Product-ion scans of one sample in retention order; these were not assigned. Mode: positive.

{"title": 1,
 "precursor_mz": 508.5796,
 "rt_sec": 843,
 "peak_list": [
  {"x": 508.5792, "height": 100.0},
  {"x": 506.5211, "height": 15.2},
  {"x": 447.2266, "height": 3.1},
  {"x": 405.2834, "height": 3.2},
  {"x": 346.8735, "height": 2.2},
  {"x": 338.8443, "height": 3.2},
  {"x": 256.2991, "height": 4.1},
  {"x": 216.9168, "height": 2.6},
  {"x": 170.9622, "height": 2.5},
  {"x": 135.0034, "height": 2.1}
]}

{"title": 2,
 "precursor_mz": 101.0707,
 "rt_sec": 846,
 "peak_list": [
  {"x": 101.0708, "height": 100.0},
  {"x": 84.0436, "height": 5.2}
]}

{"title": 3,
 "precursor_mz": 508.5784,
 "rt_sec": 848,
 "peak_list": [
  {"x": 508.5786, "height": 100.0},
  {"x": 506.5243, "height": 12.8},
  {"x": 366.7519, "height": 3.7},
  {"x": 334.7973, "height": 2.7},
  {"x": 321.2084, "height": 2.4},
  {"x": 282.2829, "height": 2.9},
  {"x": 256.2952, "height": 2.3},
  {"x": 216.9190, "height": 2.3},
  {"x": 176.0663, "height": 3.3},
  {"x": 176.0326, "height": 2.7}
]}

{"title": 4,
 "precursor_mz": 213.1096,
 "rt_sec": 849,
 "peak_list": [
  {"x": 213.1112, "height": 100.0},
  {"x": 195.1350, "height": 18.8},
  {"x": 111.0915, "height": 16.4}
]}

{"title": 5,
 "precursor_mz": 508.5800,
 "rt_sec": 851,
 "peak_list": [
  {"x": 508.5781, "height": 100.0},
  {"x": 507.0530, "height": 2.9},
  {"x": 506.5222, "height": 14.4},
  {"x": 484.6723, "height": 4.7},
  {"x": 340.0230, "height": 3.0},
  {"x": 264.2353, "height": 3.4},
  {"x": 264.1279, "height": 2.8},
  {"x": 228.2323, "height": 6.6},
  {"x": 219.0292, "height": 3.4},
  {"x": 209.9969, "height": 2.9}
]}

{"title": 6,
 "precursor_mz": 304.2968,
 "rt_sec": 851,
 "peak_list": [
  {"x": 304.2926, "height": 100.0},
  {"x": 302.3072, "height": 33.5},
  {"x": 279.9147, "height": 7.9},
  {"x": 190.9678, "height": 11.3},
  {"x": 175.0944, "height": 5.4},
  {"x": 138.9792, "height": 16.7},
  {"x": 95.0736, "height": 15.8},
  {"x": 90.9781, "height": 18.7}
]}

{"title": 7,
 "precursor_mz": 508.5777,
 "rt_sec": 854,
 "peak_list": [
  {"x": 508.5779, "height": 100.0},
  {"x": 506.5222, "height": 14.7},
  {"x": 505.9353, "height": 3.3},
  {"x": 423.2768, "height": 4.1},
  {"x": 415.7924, "height": 3.1},
  {"x": 254.2432, "height": 3.2},
  {"x": 172.0327, "height": 3.2},
  {"x": 147.0031, "height": 2.5},
  {"x": 140.1075, "height": 3.2},
  {"x": 110.9043, "height": 3.1}
]}

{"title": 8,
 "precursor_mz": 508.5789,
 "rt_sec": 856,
 "peak_list": [
  {"x": 508.5780, "height": 100.0},
  {"x": 506.5207, "height": 15.2},
  {"x": 380.2548, "height": 5.2},
  {"x": 377.7641, "height": 5.2},
  {"x": 364.3833, "height": 4.5},
  {"x": 332.2661, "height": 3.1},
  {"x": 284.3359, "height": 3.3},
  {"x": 270.3148, "height": 8.1},
  {"x": 256.2902, "height": 5.0},
  {"x": 95.0863, "height": 3.8}
]}

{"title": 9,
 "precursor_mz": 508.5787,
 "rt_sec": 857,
 "peak_list": [
  {"x": 508.5762, "height": 100.0},
  {"x": 506.5199, "height": 7.5},
  {"x": 488.5017, "height": 2.4},
  {"x": 448.1345, "height": 2.9},
  {"x": 432.9023, "height": 2.9},
  {"x": 328.8117, "height": 7.0},
  {"x": 302.9644, "height": 3.6},
  {"x": 284.3262, "height": 5.5},
  {"x": 284.2858, "height": 3.2},
  {"x": 175.0412, "height": 3.7}
]}

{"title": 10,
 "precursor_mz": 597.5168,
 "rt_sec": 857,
 "peak_list": [
  {"x": 597.5187, "height": 100.0},
  {"x": 595.3640, "height": 17.6},
  {"x": 594.6528, "height": 9.8},
  {"x": 594.5925, "height": 7.7},
  {"x": 576.5731, "height": 7.5},
  {"x": 482.4944, "height": 6.3},
  {"x": 306.0066, "height": 5.6},
  {"x": 268.2655, "height": 7.5},
  {"x": 226.9479, "height": 5.6},
  {"x": 181.0794, "height": 7.5}
]}

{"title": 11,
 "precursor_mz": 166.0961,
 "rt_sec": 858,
 "peak_list": [
  {"x": 166.0942, "height": 100.0},
  {"x": 125.0689, "height": 6.8},
  {"x": 124.0824, "height": 6.8}
]}

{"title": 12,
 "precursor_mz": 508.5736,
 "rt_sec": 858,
 "peak_list": [
  {"x": 508.5791, "height": 100.0},
  {"x": 506.5678, "height": 8.4},
  {"x": 373.2568, "height": 4.3},
  {"x": 307.1334, "height": 5.1},
  {"x": 284.3391, "height": 5.6},
  {"x": 268.3089, "height": 4.5},
  {"x": 266.2748, "height": 4.2},
  {"x": 261.7121, "height": 4.0},
  {"x": 256.2580, "height": 6.5},
  {"x": 133.9761, "height": 4.0}
]}

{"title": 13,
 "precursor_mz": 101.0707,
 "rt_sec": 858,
 "peak_list": [
  {"x": 101.1310, "height": 8.3},
  {"x": 101.1131, "height": 4.3},
  {"x": 101.0713, "height": 100.0}
]}

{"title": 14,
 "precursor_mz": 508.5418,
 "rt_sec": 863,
 "peak_list": [
  {"x": 508.5451, "height": 100.0},
  {"x": 506.5193, "height": 2.3},
  {"x": 395.4068, "height": 1.5},
  {"x": 368.7088, "height": 1.4},
  {"x": 284.2928, "height": 3.2},
  {"x": 257.2639, "height": 1.4},
  {"x": 256.2607, "height": 5.8},
  {"x": 152.0470, "height": 1.4},
  {"x": 135.0072, "height": 1.5},
  {"x": 130.0553, "height": 1.7}
]}

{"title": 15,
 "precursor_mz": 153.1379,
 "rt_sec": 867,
 "peak_list": [
  {"x": 153.1380, "height": 100.0},
  {"x": 135.0900, "height": 6.0}
]}

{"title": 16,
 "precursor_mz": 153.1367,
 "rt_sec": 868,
 "peak_list": [
  {"x": 153.1376, "height": 100.0},
  {"x": 135.0649, "height": 5.1},
  {"x": 125.0811, "height": 6.0},
  {"x": 96.0828, "height": 4.0}
]}

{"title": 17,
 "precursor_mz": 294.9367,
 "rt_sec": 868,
 "peak_list": [
  {"x": 293.2469, "height": 7.1},
  {"x": 250.8780, "height": 6.2},
  {"x": 229.7905, "height": 5.3},
  {"x": 228.9503, "height": 11.6},
  {"x": 226.9496, "height": 100.0},
  {"x": 224.9877, "height": 12.9},
  {"x": 158.9634, "height": 51.6},
  {"x": 145.9345, "height": 9.8},
  {"x": 118.0017, "height": 12.0},
  {"x": 90.9767, "height": 56.9}
]}

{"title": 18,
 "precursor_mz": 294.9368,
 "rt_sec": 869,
 "peak_list": [
  {"x": 226.9485, "height": 100.0},
  {"x": 213.1093, "height": 12.4},
  {"x": 162.0714, "height": 8.1},
  {"x": 162.0491, "height": 13.5},
  {"x": 158.9607, "height": 39.0},
  {"x": 127.1155, "height": 11.2},
  {"x": 101.0244, "height": 11.2},
  {"x": 90.9759, "height": 47.1}
]}

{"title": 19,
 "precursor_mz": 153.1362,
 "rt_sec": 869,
 "peak_list": [
  {"x": 153.1359, "height": 100.0},
  {"x": 136.0793, "height": 5.3},
  {"x": 135.1166, "height": 4.0},
  {"x": 113.1113, "height": 4.4},
  {"x": 112.0692, "height": 5.9},
  {"x": 110.0954, "height": 3.2}
]}

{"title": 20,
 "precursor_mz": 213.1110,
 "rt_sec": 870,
 "peak_list": [
  {"x": 213.1098, "height": 100.0},
  {"x": 185.0918, "height": 6.5},
  {"x": 173.1049, "height": 5.7},
  {"x": 169.1278, "height": 7.1},
  {"x": 130.0847, "height": 12.8}
]}

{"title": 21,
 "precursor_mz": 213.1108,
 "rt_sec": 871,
 "peak_list": [
  {"x": 213.1123, "height": 100.0},
  {"x": 195.1085, "height": 5.3},
  {"x": 130.0840, "height": 12.2},
  {"x": 119.0581, "height": 6.6}
]}

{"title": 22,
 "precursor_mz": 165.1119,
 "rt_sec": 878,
 "peak_list": [
  {"x": 165.1110, "height": 100.0},
  {"x": 148.1142, "height": 7.1},
  {"x": 148.0874, "height": 29.1},
  {"x": 145.9509, "height": 5.3},
  {"x": 125.0791, "height": 10.3},
  {"x": 124.0846, "height": 21.5},
  {"x": 123.0889, "height": 4.3},
  {"x": 123.0732, "height": 4.2},
  {"x": 104.1285, "height": 8.7},
  {"x": 96.0807, "height": 6.3}
]}

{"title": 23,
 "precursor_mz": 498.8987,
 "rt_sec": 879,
 "peak_list": [
  {"x": 496.8454, "height": 7.9},
  {"x": 496.3570, "height": 8.8},
  {"x": 430.9115, "height": 12.4},
  {"x": 363.9273, "height": 8.8},
  {"x": 362.9171, "height": 17.1},
  {"x": 296.8586, "height": 8.8},
  {"x": 226.9489, "height": 100.0},
  {"x": 158.9652, "height": 19.2},
  {"x": 146.9873, "height": 9.0},
  {"x": 90.9761, "height": 8.3}
]}

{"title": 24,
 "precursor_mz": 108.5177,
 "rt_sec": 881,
 "peak_list": [
  {"x": 100.9229, "height": 47.8},
  {"x": 98.0133, "height": 100.0},
  {"x": 97.0135, "height": 100.0},
  {"x": 89.0059, "height": 20.3},
  {"x": 87.0063, "height": 52.2}
]}

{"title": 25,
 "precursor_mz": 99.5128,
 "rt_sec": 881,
 "peak_list": [
  {"x": 98.0066, "height": 20.9},
  {"x": 97.0102, "height": 100.0},
  {"x": 96.0081, "height": 9.3},
  {"x": 90.0019, "height": 6.2},
  {"x": 89.0054, "height": 3.4},
  {"x": 88.0053, "height": 33.0},
  {"x": 74.9397, "height": 6.0}
]}

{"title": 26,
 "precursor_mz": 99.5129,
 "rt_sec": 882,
 "peak_list": [
  {"x": 98.0071, "height": 18.1},
  {"x": 97.0101, "height": 100.0},
  {"x": 96.0113, "height": 4.5},
  {"x": 88.0048, "height": 43.2},
  {"x": 87.0049, "height": 4.1},
  {"x": 78.9981, "height": 7.5}
]}

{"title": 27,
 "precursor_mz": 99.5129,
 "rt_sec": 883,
 "peak_list": [
  {"x": 98.0083, "height": 17.7},
  {"x": 97.0092, "height": 100.0},
  {"x": 96.0098, "height": 52.8},
  {"x": 89.0022, "height": 6.3},
  {"x": 88.0052, "height": 30.1},
  {"x": 87.0054, "height": 32.1},
  {"x": 79.0003, "height": 3.5}
]}

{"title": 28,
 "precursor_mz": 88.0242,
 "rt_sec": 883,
 "peak_list": [
  {"x": 86.0067, "height": 100.0},
  {"x": 82.9982, "height": 39.3},
  {"x": 77.9987, "height": 96.7}
]}

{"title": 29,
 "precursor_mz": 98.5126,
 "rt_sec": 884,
 "peak_list": [
  {"x": 97.0104, "height": 18.0},
  {"x": 96.0099, "height": 100.0},
  {"x": 95.0122, "height": 4.8},
  {"x": 88.0044, "height": 11.2},
  {"x": 87.0052, "height": 62.5},
  {"x": 86.0082, "height": 11.0},
  {"x": 78.0003, "height": 10.7}
]}

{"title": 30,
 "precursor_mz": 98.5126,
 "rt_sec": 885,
 "peak_list": [
  {"x": 97.0089, "height": 7.2},
  {"x": 96.0100, "height": 99.7},
  {"x": 95.0119, "height": 9.1},
  {"x": 90.9482, "height": 10.7},
  {"x": 88.0044, "height": 9.9},
  {"x": 87.0049, "height": 100.0},
  {"x": 86.0082, "height": 10.3},
  {"x": 78.0003, "height": 6.9}
]}

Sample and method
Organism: Mus musculus
MS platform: maXis
Study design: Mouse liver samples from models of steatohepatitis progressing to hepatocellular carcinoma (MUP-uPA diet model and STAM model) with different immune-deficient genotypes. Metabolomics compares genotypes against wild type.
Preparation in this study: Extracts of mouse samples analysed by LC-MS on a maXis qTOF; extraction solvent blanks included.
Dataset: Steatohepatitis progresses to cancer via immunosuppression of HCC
